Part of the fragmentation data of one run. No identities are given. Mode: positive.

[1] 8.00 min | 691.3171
{"peaks": {"335.218": 10000, "381.294": 3259, "629.412": 2793, "413.257": 2328, "335.134": 2262, "336.221": 1929, "240.251": 1597, "372.285": 1396, "186.098": 1287, "552.520": 1287, "172.137": 1263, "506.295": 1263, "670.334": 1263, "279.176": 1241, "333.228": 1241, "379.281": 1241, "198.150": 1219, "320.150": 1219}}

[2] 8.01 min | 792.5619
{"peaks": {"184.069": 10000, "652.528": 7397, "439.285": 5376, "651.537": 5200, "790.541": 4509, "538.859": 4104, "226.950": 3989, "772.557": 3872, "335.211": 3296, "369.904": 3237, "714.276": 3237, "126.048": 3179, "727.586": 3123, "789.521": 3064, "650.509": 3005, "789.465": 3005, "651.590": 2947, "338.336": 2891}}

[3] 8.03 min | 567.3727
{"peaks": {"277.174": 10000, "327.157": 6509, "279.189": 5000, "329.171": 4854, "284.293": 2229, "313.178": 1721, "330.170": 1558, "312.297": 1361, "314.198": 1147, "325.104": 1131, "431.134": 1049, "281.205": 1016, "345.000": 1016, "184.068": 1000, "107.865": 951, "128.064": 918, "226.952": 918, "280.148": 885}}

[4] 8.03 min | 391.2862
{"peaks": {"149.017": 10000, "209.088": 1432, "133.098": 1385, "145.097": 1339, "152.998": 1155, "190.082": 1155, "389.395": 1132, "150.962": 1108, "118.912": 1085, "264.263": 1085, "167.026": 1063, "232.091": 1063, "325.133": 1016, "135.063": 993, "288.127": 993, "150.023": 947, "195.037": 947, "198.967": 947}}

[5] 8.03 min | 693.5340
{"peaks": {"335.218": 10000, "637.320": 7568, "381.295": 7402, "413.268": 5874, "691.406": 4915, "551.515": 4519, "518.287": 3784, "264.256": 3672, "581.240": 3560, "284.290": 3389, "334.170": 3220, "333.129": 3164, "549.185": 3164, "552.502": 3164, "361.172": 3108, "198.176": 3052, "275.116": 3052, "259.165": 2993}}

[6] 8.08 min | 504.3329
{"peaks": {"504.330": 10000, "444.313": 6602, "332.180": 6108, "236.124": 5073, "445.313": 4285, "415.298": 3843, "129.093": 3596, "392.217": 3398, "147.110": 3252, "284.071": 3203, "419.228": 3152, "450.202": 3103, "305.163": 2957, "184.076": 2808, "447.306": 2808, "112.083": 2759, "177.101": 2710, "281.188": 2710}}

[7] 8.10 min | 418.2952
{"peaks": {"306.162": 10000, "372.238": 4729, "193.169": 4595, "416.272": 4189, "119.040": 3784, "150.022": 3647, "295.190": 3647, "107.000": 3379, "203.090": 3311, "124.993": 3242, "172.939": 3242, "223.039": 3176, "123.072": 3108, "146.972": 3040, "181.998": 3040, "255.081": 3040, "109.095": 2974, "149.018": 2703}}

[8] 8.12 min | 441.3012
{"peaks": {"359.237": 10000, "438.499": 6143, "423.824": 3967, "195.018": 3696, "341.231": 3696, "267.178": 3533, "438.289": 3152, "110.066": 3044, "323.223": 3044, "317.362": 2771, "341.263": 2771, "130.994": 2717, "269.786": 2664, "353.237": 2664, "109.058": 2610, "439.508": 2500, "186.989": 2445, "130.153": 2391}}

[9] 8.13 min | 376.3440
{"peaks": {"359.248": 10000, "341.233": 6270, "123.110": 5000, "215.109": 4915, "201.051": 4832, "133.056": 4746, "149.010": 4661, "213.124": 4492, "313.236": 4407, "331.209": 4321, "216.175": 4067, "312.318": 4067, "238.751": 3813, "154.933": 3728, "255.233": 3728, "124.958": 3645, "363.163": 3645, "139.104": 3560}}

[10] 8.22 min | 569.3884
{"peaks": {"277.173": 10000, "279.190": 8579, "327.161": 6289, "329.172": 5166, "569.387": 3479, "278.178": 2241, "313.192": 2191, "328.163": 2057, "330.178": 2057, "567.367": 1622, "284.292": 1538, "328.124": 1405, "280.189": 1305, "311.296": 1221, "172.142": 1121, "278.204": 1104, "301.147": 1104, "331.097": 1104}}

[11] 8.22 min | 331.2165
{"peaks": {"331.215": 10000, "313.198": 5264, "99.051": 2522, "295.191": 2212, "298.227": 2124, "172.163": 2080, "46.026": 2035, "297.217": 1814, "234.991": 1726, "281.182": 1681, "312.314": 1681, "156.129": 1637, "284.296": 1549, "251.128": 1460, "245.101": 1327, "329.192": 1106, "257.135": 1017, "213.208": 620}}

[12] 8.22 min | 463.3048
{"peaks": {"287.016": 10000, "341.239": 5879, "351.170": 5088, "264.965": 4912, "214.981": 4824, "257.096": 4736, "286.080": 4736, "163.010": 4211, "419.172": 4211, "267.042": 4036, "173.125": 3948, "321.277": 3948, "323.212": 3948, "359.212": 3772, "361.243": 3772, "183.106": 3684, "193.103": 3596, "194.932": 3596}}

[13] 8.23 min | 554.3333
{"peaks": {"314.115": 10000, "313.107": 3069, "283.255": 2527, "254.131": 2317, "552.320": 2129, "316.113": 2046, "411.377": 2025, "311.089": 2004, "315.117": 1879, "312.094": 1858, "263.157": 1775, "391.273": 1628, "317.167": 1566, "478.334": 1461, "283.146": 1440, "256.263": 1337, "355.075": 1315, "455.345": 1294}}

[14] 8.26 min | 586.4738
{"peaks": {"284.289": 10000, "293.186": 1395, "410.297": 1279, "303.176": 1260, "221.091": 1182, "163.071": 1163, "176.106": 1105, "286.298": 1105, "312.317": 1105, "236.059": 1085, "328.145": 1085, "429.168": 1085, "584.563": 1047, "123.132": 1027, "256.262": 1027, "317.175": 1027, "475.217": 1027, "133.081": 1008}}

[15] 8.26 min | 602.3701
{"peaks": {"602.362": 10000, "292.148": 4673, "543.357": 3333, "542.344": 2500, "397.229": 2355, "425.315": 2319, "337.209": 2283, "484.316": 2283, "283.266": 2246, "316.197": 2137, "274.166": 2102, "297.244": 2102, "366.228": 1957, "415.809": 1957, "344.316": 1920, "490.230": 1920, "522.288": 1920, "130.041": 1848}}

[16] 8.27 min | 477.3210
{"peaks": {"477.319": 10000, "365.186": 6943, "253.060": 5205, "254.972": 4875, "126.097": 4712, "153.047": 4712, "129.047": 4629, "308.126": 4629, "171.058": 4546, "366.202": 4546, "275.016": 4463, "377.241": 4463, "200.197": 4214, "255.230": 4214, "475.326": 4133, "251.036": 3884, "252.039": 3884, "322.243": 3884}}

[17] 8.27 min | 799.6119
{"peaks": {"441.293": 10000, "442.297": 3428, "184.068": 2544, "443.261": 1927, "459.310": 1486, "397.260": 937, "199.123": 923, "607.410": 884, "439.688": 870, "136.858": 857, "502.367": 857, "359.239": 830, "443.946": 830, "382.302": 817, "756.498": 803, "733.464": 790, "322.125": 736, "665.553": 736}}

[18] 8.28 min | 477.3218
{"peaks": {"477.320": 10000, "365.186": 8867, "125.053": 6802, "307.107": 6597, "151.079": 6494, "140.157": 6187, "211.197": 6084, "313.271": 5464, "475.354": 5259, "337.268": 5156, "377.260": 5156, "475.252": 4949, "220.136": 4846, "275.941": 4846, "241.155": 4741, "417.294": 4639, "173.070": 4434, "402.266": 4434}}

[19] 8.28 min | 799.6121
{"peaks": {"441.294": 10000, "184.069": 2485, "442.300": 2441, "663.520": 934, "111.995": 765, "378.328": 720, "204.087": 686, "681.528": 686, "361.228": 675, "443.347": 663, "219.172": 652, "457.249": 652, "461.284": 641, "320.218": 630, "359.245": 630, "382.297": 630, "170.969": 619, "365.190": 619}}

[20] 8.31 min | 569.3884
{"peaks": {"284.291": 10000, "277.174": 8174, "329.171": 6196, "327.153": 5713, "279.189": 5610, "278.176": 3601, "313.178": 3301, "285.297": 2864, "330.179": 1959, "328.154": 1859, "266.142": 1475, "569.388": 1256, "280.194": 1156, "155.085": 1039, "137.126": 1005, "377.180": 1005, "208.240": 972, "489.326": 955}}

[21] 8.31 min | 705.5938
{"peaks": {"184.068": 10000, "563.500": 1697, "185.073": 1531, "561.513": 779, "564.511": 634, "565.521": 435, "99.077": 365, "643.421": 333, "137.128": 327, "349.255": 322, "265.101": 317, "253.149": 306, "321.237": 306, "346.313": 306, "381.291": 306, "335.138": 301, "183.884": 295, "186.071": 295}}

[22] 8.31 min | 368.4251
{"peaks": {"368.420": 10000, "358.260": 4028, "107.077": 2307, "340.271": 2234, "311.180": 2124, "147.120": 2051, "173.008": 1978, "292.132": 1978, "94.952": 1941, "149.013": 1904, "130.989": 1868, "159.107": 1831, "154.876": 1758, "340.216": 1758, "123.110": 1721, "173.128": 1721, "49.009": 1685, "207.065": 1685}}

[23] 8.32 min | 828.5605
{"peaks": {"184.066": 10000, "415.234": 3262, "299.065": 2795, "472.341": 2712, "345.151": 2542, "378.189": 2457, "769.483": 2457, "544.518": 2373, "469.278": 2330, "780.308": 2330, "826.648": 2203, "363.239": 2119, "524.351": 2119, "770.734": 2076, "401.776": 1991, "405.204": 1991, "471.362": 1991, "497.240": 1991}}

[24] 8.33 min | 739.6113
{"peaks": {"381.295": 10000, "382.296": 4558, "551.497": 864, "697.474": 806, "455.306": 762, "603.528": 679, "565.508": 648, "566.517": 571, "577.521": 546, "383.305": 495, "184.069": 482, "336.177": 425, "164.000": 394, "369.786": 394, "473.178": 381, "168.061": 374, "301.365": 374, "308.924": 374}}

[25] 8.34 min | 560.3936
{"peaks": {"560.389": 10000, "558.359": 6846, "197.076": 6577, "284.263": 6445, "341.227": 5303, "300.143": 4497, "303.295": 4363, "256.264": 4229, "246.986": 4160, "501.374": 4160, "272.033": 4026, "353.215": 4026, "449.198": 4026, "221.097": 3892, "378.282": 3892, "381.291": 3892, "499.425": 3892, "500.301": 3892}}

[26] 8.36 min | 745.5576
{"peaks": {"184.068": 10000, "603.534": 4307, "383.300": 2688, "381.294": 2598, "382.301": 1797, "194.997": 1761, "385.237": 1726, "604.540": 1619, "397.282": 1388, "342.304": 1370, "391.305": 1228, "255.145": 1174, "147.103": 1157, "391.347": 1139, "109.093": 1121, "76.037": 1103, "601.514": 1103, "187.087": 1032}}

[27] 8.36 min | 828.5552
{"peaks": {"184.068": 10000, "239.157": 5601, "762.504": 5430, "826.546": 4915, "474.354": 4800, "828.546": 4629, "395.159": 4114, "770.484": 4114, "472.836": 3486, "390.298": 3372, "447.298": 3315, "117.062": 2971, "341.307": 2915, "495.436": 2915, "763.460": 2856, "381.294": 2800, "767.490": 2800, "279.230": 2742}}

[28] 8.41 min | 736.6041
{"peaks": {"381.294": 10000, "382.297": 1476, "184.065": 1132, "733.552": 752, "383.295": 605, "732.551": 441, "566.523": 437, "565.518": 372, "376.320": 339, "185.072": 331, "455.225": 282, "558.405": 274, "381.231": 270, "410.745": 262, "384.260": 257, "499.392": 257, "369.322": 241, "706.533": 241}}

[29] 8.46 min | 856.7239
{"peaks": {"184.070": 10000, "441.297": 9424, "442.300": 3369, "424.427": 1375, "522.308": 1375, "359.340": 1309, "226.955": 1263, "259.171": 1263, "801.812": 1198, "443.302": 1153, "650.434": 1153, "78.989": 1086, "427.231": 1064, "434.312": 1020, "442.017": 1020, "465.249": 1020, "544.189": 1020, "439.271": 998}}

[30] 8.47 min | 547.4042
{"peaks": {"183.172": 10000, "271.174": 7231, "104.996": 5337, "363.217": 4121, "91.967": 4055, "303.168": 4055, "343.189": 4055, "317.129": 3987, "545.565": 3987, "137.056": 3784, "177.009": 3784, "336.181": 3784, "346.229": 3784, "544.362": 3784, "185.071": 3716, "357.149": 3716, "361.210": 3647, "225.067": 3582}}

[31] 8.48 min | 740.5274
{"peaks": {"184.068": 10000, "385.229": 5078, "603.535": 5015, "381.294": 4890, "164.003": 4358, "697.490": 4043, "599.493": 2759, "680.510": 2539, "382.296": 2225, "565.525": 2225, "229.124": 2069, "415.216": 2069, "556.510": 1912, "145.993": 1849, "292.742": 1849, "566.517": 1849, "601.518": 1849, "564.495": 1818}}

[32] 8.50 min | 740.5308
{"peaks": {"184.068": 10000, "385.235": 8750, "603.534": 7876, "551.499": 7251, "164.003": 6748, "740.521": 5708, "381.295": 5669, "599.497": 4666, "381.324": 3750, "566.512": 3250, "697.489": 2917, "577.523": 2666, "325.183": 2625, "441.284": 2542, "680.485": 2542, "336.187": 2500, "737.457": 2417, "738.394": 2291}}

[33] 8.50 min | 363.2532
{"peaks": {"149.017": 10000, "107.082": 2778, "240.227": 2478, "148.113": 2222, "336.148": 2179, "73.023": 2051, "361.283": 2051, "240.992": 2008, "359.235": 1965, "284.288": 1880, "308.242": 1880, "341.238": 1837, "53.038": 1794, "175.005": 1794, "223.111": 1794, "343.214": 1794, "345.222": 1752, "150.018": 1666}}

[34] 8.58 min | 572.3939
{"peaks": {"279.189": 10000, "280.189": 8184, "572.396": 6646, "330.180": 6328, "329.170": 5522, "277.176": 5488, "283.259": 5312, "313.179": 3845, "460.267": 3391, "319.194": 2412, "331.173": 2168, "248.127": 2098, "283.984": 2028, "557.139": 2028, "478.326": 1993, "227.200": 1958, "424.328": 1958, "463.238": 1958}}

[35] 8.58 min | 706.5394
{"peaks": {"184.068": 10000, "563.500": 1938, "185.070": 1150, "537.489": 1072, "229.142": 853, "357.190": 853, "192.145": 840, "178.106": 827, "343.166": 827, "50.008": 801, "158.956": 762, "221.136": 762, "321.134": 762, "166.078": 750, "117.088": 737, "130.148": 737, "328.232": 737, "185.074": 698}}

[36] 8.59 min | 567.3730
{"peaks": {"277.174": 10000, "279.190": 7139, "329.173": 3511, "327.157": 3442, "278.175": 2031, "266.137": 1882, "313.177": 1296, "248.129": 806, "330.172": 797, "328.162": 735, "385.193": 735, "426.402": 701, "425.393": 630, "295.147": 613, "151.107": 587, "311.290": 587, "567.366": 569, "496.752": 552}}

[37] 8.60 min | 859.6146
{"peaks": {"441.295": 10000, "184.069": 4670, "442.301": 3862, "856.713": 1151, "443.303": 1005, "447.896": 952, "725.492": 833, "442.477": 807, "443.358": 807, "70.013": 793, "443.312": 781, "241.107": 767, "497.324": 767, "474.345": 714, "797.401": 714, "366.919": 688, "706.471": 688, "415.275": 674}}

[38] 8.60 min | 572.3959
{"peaks": {"279.189": 10000, "329.171": 7763, "248.123": 3395, "512.375": 3395, "280.191": 3208, "400.239": 2910, "193.125": 2798, "570.376": 2761, "313.179": 2537, "179.111": 2351, "103.067": 2164, "237.116": 2127, "277.176": 2127, "283.262": 2090, "163.056": 2053, "294.169": 2053, "524.206": 1941, "263.197": 1903}}

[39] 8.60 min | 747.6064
{"peaks": {"184.068": 10000, "195.001": 3457, "603.531": 3379, "604.534": 3105, "413.261": 2852, "385.232": 2656, "185.070": 1895, "745.499": 1680, "414.266": 1660, "308.286": 1602, "606.547": 1484, "403.732": 1309, "448.726": 1289, "744.466": 1230, "176.937": 1211, "401.214": 1211, "632.436": 1211, "287.121": 1191}}

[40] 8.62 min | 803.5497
{"peaks": {"184.069": 10000, "413.266": 6685, "385.232": 2593, "441.296": 2407, "414.261": 1984, "185.072": 1693, "745.482": 1340, "621.482": 1199, "622.482": 970, "442.300": 900, "801.510": 785, "399.975": 564, "521.957": 547, "551.387": 547, "579.542": 538, "778.030": 538, "265.253": 529, "164.000": 503}}

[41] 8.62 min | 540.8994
{"peaks": {"538.514": 10000, "251.162": 7856, "478.326": 6123, "339.215": 5767, "319.190": 5410, "301.141": 4592, "183.168": 4438, "537.491": 4285, "254.138": 4185, "337.204": 4031, "441.302": 3928, "428.819": 3469, "442.301": 3418, "281.138": 3367, "133.079": 3264, "255.189": 3164, "378.758": 3113, "398.766": 2908}}

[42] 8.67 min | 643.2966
{"peaks": {"643.287": 10000, "338.338": 7451, "339.341": 4897, "438.318": 4031, "144.071": 3264, "216.082": 3010, "640.522": 2908, "262.142": 2856, "469.307": 2856, "146.977": 2805, "300.195": 2705, "301.209": 2654, "406.041": 2654, "280.158": 2603, "155.094": 2551, "335.192": 2551, "124.036": 2500, "341.303": 2449}}

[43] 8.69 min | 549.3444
{"peaks": {"549.339": 10000, "489.318": 6904, "225.072": 5791, "361.202": 4612, "343.188": 3635, "161.057": 3467, "183.065": 3301, "376.176": 2458, "183.170": 2424, "478.330": 2424, "165.087": 2222, "266.132": 2087, "231.143": 2054, "224.122": 2020, "546.363": 1953, "239.228": 1919, "439.339": 1919, "104.997": 1852}}

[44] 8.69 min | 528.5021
{"peaks": {"283.261": 10000, "311.293": 4326, "285.273": 3174, "461.228": 2756, "284.263": 2275, "212.929": 2244, "122.099": 2179, "161.056": 2084, "339.241": 2051, "337.205": 1956, "289.289": 1763, "209.877": 1731, "232.003": 1731, "287.040": 1666, "345.052": 1635, "415.202": 1635, "139.110": 1603, "149.132": 1603}}

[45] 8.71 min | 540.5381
{"peaks": {"540.531": 10000, "256.261": 6558, "311.292": 6543, "284.293": 4768, "478.326": 3801, "337.203": 2489, "257.263": 2266, "283.260": 1625, "312.298": 1371, "538.594": 1356, "537.567": 1147, "538.519": 1133, "309.273": 1073, "285.327": 984, "188.063": 954, "222.107": 954, "274.272": 939, "447.476": 909}}

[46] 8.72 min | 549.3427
{"peaks": {"549.340": 10000, "225.071": 6299, "489.311": 5020, "491.333": 4163, "207.059": 3523, "167.065": 3237, "105.032": 2563, "133.063": 2563, "128.114": 2527, "547.434": 2384, "63.065": 2349, "201.075": 2313, "361.197": 2313, "186.074": 2278, "439.252": 2242, "437.229": 2206, "437.270": 2206, "181.084": 2170}}

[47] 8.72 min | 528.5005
{"peaks": {"283.258": 10000, "526.517": 2018, "284.260": 1412, "283.345": 1339, "450.287": 1284, "251.156": 1156, "252.751": 1138, "297.290": 1138, "337.203": 1138, "463.303": 1138, "225.075": 1119, "183.059": 1101, "294.958": 1027, "311.297": 1027, "466.456": 1027, "263.139": 991, "270.268": 991, "340.228": 991}}

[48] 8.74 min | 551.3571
{"peaks": {"551.354": 10000, "437.213": 5396, "478.329": 5396, "185.072": 3779, "225.070": 3701, "549.346": 3347, "492.335": 3228, "343.186": 3188, "167.064": 3071, "270.970": 2598, "379.200": 2598, "438.201": 2520, "138.130": 2480, "308.169": 2480, "223.152": 2362, "184.170": 2323, "337.206": 2323, "309.279": 2244}}

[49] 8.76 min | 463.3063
{"peaks": {"463.302": 10000, "119.007": 4534, "296.147": 4534, "151.030": 3914, "244.310": 3914, "292.165": 3850, "194.113": 3726, "461.269": 3665, "180.094": 3540, "158.092": 3479, "377.268": 3416, "352.187": 3291, "329.238": 3167, "260.928": 3105, "228.970": 3044, "121.054": 2981, "134.097": 2981, "219.175": 2795}}

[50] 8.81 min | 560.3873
{"peaks": {"302.154": 10000, "560.388": 6436, "300.139": 4568, "303.160": 3938, "197.078": 2644, "500.362": 2012, "448.273": 1982, "184.079": 1897, "128.064": 1840, "372.173": 1753, "133.081": 1724, "195.855": 1724, "241.069": 1724, "558.378": 1724, "198.220": 1666, "169.045": 1638, "557.565": 1638, "558.431": 1638}}

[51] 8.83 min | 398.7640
{"peaks": {"337.202": 10000, "355.209": 4604, "313.206": 4045, "329.234": 3860, "341.233": 3069, "253.216": 2930, "293.190": 2883, "339.217": 2883, "184.072": 2837, "321.212": 2744, "315.186": 2559, "296.291": 2512, "129.980": 2465, "187.986": 2465, "257.125": 2465, "197.073": 2418, "187.035": 2372, "301.140": 2372}}

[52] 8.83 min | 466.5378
{"peaks": {"222.107": 10000, "242.285": 7868, "387.061": 7416, "344.926": 7080, "135.961": 6856, "460.317": 6744, "131.062": 6068, "464.450": 5732, "228.116": 5056, "166.116": 4720, "317.185": 4608, "222.042": 4496, "268.291": 4382, "372.115": 4382, "296.891": 4270, "464.411": 4270, "388.393": 4046, "283.153": 3934}}

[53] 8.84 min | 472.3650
{"peaks": {"153.049": 10000, "171.059": 5596, "154.055": 4216, "361.197": 2378, "150.112": 1946, "262.103": 1621, "116.048": 1594, "211.115": 1541, "97.057": 1514, "233.213": 1514, "61.896": 1460, "354.270": 1460, "135.035": 1432, "107.046": 1405, "171.084": 1405, "369.258": 1405, "231.939": 1378, "470.351": 1378}}

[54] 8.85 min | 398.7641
{"peaks": {"337.200": 10000, "319.192": 8408, "250.116": 3264, "272.180": 3264, "338.202": 3184, "281.148": 2693, "173.010": 2654, "72.943": 2532, "378.772": 2408, "336.991": 2367, "339.223": 2367, "355.207": 2367, "271.114": 2327, "284.021": 2327, "311.313": 2327, "134.995": 2123, "135.072": 2081, "184.068": 2081}}

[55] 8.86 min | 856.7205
{"peaks": {"184.067": 10000, "441.295": 9497, "442.300": 3875, "185.071": 2871, "856.708": 2129, "425.302": 2106, "441.063": 1555, "286.097": 1508, "477.289": 1364, "127.140": 1339, "471.288": 1339, "184.108": 1316, "299.933": 1316, "438.222": 1292, "441.209": 1292, "478.339": 1292, "449.214": 1244, "549.385": 1244}}

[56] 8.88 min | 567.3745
{"peaks": {"277.174": 10000, "327.154": 6079, "248.125": 4883, "310.298": 4851, "313.173": 3687, "266.134": 3555, "278.174": 3455, "329.171": 3423, "426.398": 3223, "279.191": 2659, "564.610": 2491, "565.349": 2491, "332.811": 2426, "328.152": 2358, "565.370": 2126, "230.111": 1960, "181.052": 1860, "227.140": 1860}}

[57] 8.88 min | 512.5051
{"peaks": {"256.257": 10000, "283.256": 6357, "284.264": 5098, "512.498": 4570, "256.281": 3577, "414.277": 2483, "242.281": 2053, "246.236": 1887, "212.239": 1821, "222.223": 1821, "414.249": 1755, "228.224": 1722, "317.096": 1688, "359.279": 1688, "129.090": 1655, "219.168": 1655, "312.294": 1655, "431.447": 1655}}

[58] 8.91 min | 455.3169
{"peaks": {"153.048": 10000, "455.316": 3530, "175.012": 3098, "453.331": 2864, "452.517": 2510, "349.239": 2471, "154.054": 2393, "210.951": 2354, "240.260": 2000, "359.237": 2000, "174.978": 1960, "431.273": 1882, "171.001": 1765, "316.155": 1726, "323.241": 1726, "171.063": 1686, "175.134": 1686, "251.055": 1686}}

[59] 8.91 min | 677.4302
{"peaks": {"338.335": 10000, "505.269": 9785, "177.115": 6414, "217.077": 6414, "300.153": 6414, "184.071": 6306, "618.393": 5981, "625.066": 5981, "376.179": 5655, "422.256": 5655, "478.328": 5544, "64.074": 5437, "354.206": 5437, "569.363": 5437, "673.419": 5437, "259.148": 5329, "279.090": 5329, "301.154": 5329}}

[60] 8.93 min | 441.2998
{"peaks": {"438.503": 10000, "439.505": 3687, "142.996": 3081, "132.094": 2981, "438.213": 2981, "177.114": 2778, "182.089": 2727, "109.093": 2374, "212.230": 2273, "311.945": 2222, "425.225": 2222, "289.925": 2172, "359.238": 2172, "169.045": 2122, "192.039": 2122, "150.093": 2070, "439.340": 2070, "139.031": 2020}}

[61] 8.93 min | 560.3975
{"peaks": {"197.077": 10000, "179.066": 6465, "239.086": 3687, "237.125": 2874, "236.123": 2515, "183.170": 2098, "259.113": 2079, "503.336": 2079, "449.269": 2023, "276.118": 1909, "446.249": 1891, "500.364": 1796, "558.372": 1740, "151.069": 1682, "448.267": 1588, "501.379": 1323, "278.180": 1285, "207.131": 1267}}

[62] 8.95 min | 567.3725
{"peaks": {"277.174": 10000, "425.396": 6182, "279.186": 2983, "266.136": 2505, "278.179": 2482, "426.393": 2386, "282.267": 2148, "199.090": 2029, "116.102": 1981, "177.085": 1934, "565.535": 1909, "327.159": 1886, "564.616": 1837, "329.177": 1719, "393.275": 1622, "504.337": 1552, "248.125": 1479, "285.300": 1432}}

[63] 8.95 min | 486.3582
{"peaks": {"486.353": 10000, "166.081": 4622, "484.157": 2189, "353.215": 1810, "266.131": 1703, "144.073": 1621, "435.200": 1621, "449.797": 1594, "478.303": 1594, "484.471": 1594, "217.101": 1514, "209.149": 1432, "483.316": 1432, "188.095": 1405, "221.133": 1405, "478.777": 1405, "440.303": 1378, "481.257": 1378}}

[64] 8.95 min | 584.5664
{"peaks": {"584.559": 10000, "300.284": 5566, "133.079": 4368, "181.045": 3232, "311.294": 2932, "479.319": 2467, "551.505": 2400, "339.212": 2234, "545.347": 2100, "254.075": 2000, "184.070": 1934, "131.149": 1866, "213.069": 1866, "302.277": 1833, "415.165": 1801, "478.342": 1801, "501.820": 1801, "207.062": 1733}}

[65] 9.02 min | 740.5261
{"peaks": {"603.536": 10000, "740.517": 4453, "604.534": 3281, "164.003": 2664, "697.480": 2329, "600.488": 2061, "551.501": 1934, "184.068": 1823, "599.495": 1807, "698.490": 1600, "577.513": 1537, "120.960": 1505, "565.515": 1489, "413.262": 1473, "415.212": 1473, "552.505": 1410, "245.232": 1141, "277.143": 1062}}

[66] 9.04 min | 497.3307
{"peaks": {"257.115": 10000, "313.180": 3367, "212.230": 3215, "479.317": 2915, "259.116": 2712, "494.767": 2712, "128.950": 2563, "463.807": 2512, "184.076": 2462, "314.240": 2412, "443.251": 2261, "464.519": 2261, "494.404": 2261, "455.328": 2161, "170.084": 2111, "221.227": 2061, "229.136": 2061, "259.975": 2061}}

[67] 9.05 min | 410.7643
{"peaks": {"343.192": 10000, "301.139": 4297, "337.199": 4297, "189.010": 3000, "361.201": 2593, "361.841": 2593, "153.122": 2371, "222.086": 2333, "295.765": 2222, "296.912": 2185, "248.060": 2111, "304.321": 2074, "310.194": 2074, "319.151": 2074, "355.214": 2037, "191.002": 1963, "239.046": 1815, "225.037": 1777}}

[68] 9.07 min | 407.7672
{"peaks": {"361.201": 10000, "337.201": 7549, "365.290": 6733, "406.250": 6733, "216.960": 6631, "255.984": 6328, "314.208": 6226, "385.274": 6226, "327.151": 6123, "343.192": 6021, "211.020": 5815, "213.042": 5610, "213.929": 5610, "190.996": 5508, "163.010": 5410, "339.207": 5410, "377.067": 5410, "271.963": 5308}}

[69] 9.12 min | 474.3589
{"peaks": {"171.058": 10000, "363.233": 9022, "153.050": 7829, "294.104": 6740, "471.362": 6740, "121.094": 6305, "184.071": 6197, "362.227": 5982, "133.077": 5870, "248.929": 5762, "223.117": 5327, "289.831": 5327, "283.184": 5219, "335.156": 5112, "172.955": 5000, "251.207": 4892, "359.205": 4892, "327.148": 4784}}

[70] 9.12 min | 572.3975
{"peaks": {"572.392": 10000, "266.138": 8677, "248.123": 5342, "570.539": 5024, "460.267": 4551, "239.052": 3650, "512.409": 3599, "450.291": 3545, "183.095": 3440, "512.369": 3440, "257.917": 3333, "176.117": 3228, "101.095": 3174, "239.127": 3174, "246.146": 3069, "401.237": 2910, "331.170": 2856, "345.988": 2751}}

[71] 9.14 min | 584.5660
{"peaks": {"584.561": 10000, "311.292": 4187, "300.287": 4060, "283.258": 2563, "328.318": 2512, "391.273": 2512, "522.526": 1726, "565.411": 1726, "69.025": 1675, "508.379": 1675, "181.092": 1625, "328.173": 1573, "177.119": 1523, "346.317": 1523, "523.514": 1523, "225.070": 1498, "239.234": 1472, "226.113": 1447}}

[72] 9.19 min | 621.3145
{"peaks": {"509.186": 10000, "279.112": 7798, "510.186": 5259, "223.048": 3367, "335.172": 3191, "271.201": 2754, "565.249": 2529, "454.126": 2303, "453.120": 2278, "215.138": 1840, "241.059": 1752, "297.121": 1152, "277.034": 1051, "213.160": 1026, "280.112": 976, "294.159": 851, "243.197": 814, "147.098": 776}}

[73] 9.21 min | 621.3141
{"peaks": {"335.176": 10000, "453.114": 9927, "618.592": 7017, "509.189": 6865, "279.117": 6494, "271.207": 5449, "276.017": 4553, "242.064": 4478, "375.123": 4329, "345.351": 4180, "454.530": 4180, "216.152": 4104, "296.867": 4104, "340.347": 4104, "487.342": 4104, "319.176": 4031, "335.116": 3955, "340.264": 3879}}

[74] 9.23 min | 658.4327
{"peaks": {"658.425": 10000, "292.151": 1936, "274.139": 1444, "598.409": 1234, "310.171": 1178, "246.145": 1136, "478.288": 968, "185.113": 912, "381.231": 912, "201.130": 898, "377.333": 856, "111.032": 842, "225.064": 842, "405.251": 828, "310.705": 814, "311.158": 814, "599.412": 814, "523.388": 786}}

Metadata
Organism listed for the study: Bacteria
Acquired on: maXis
Run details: medium: artificial sputum medium; method: maXis LC-MS/MS; material: bacterial culture; health: cystic fibrosis
Project: CF sputum bacterial isolates
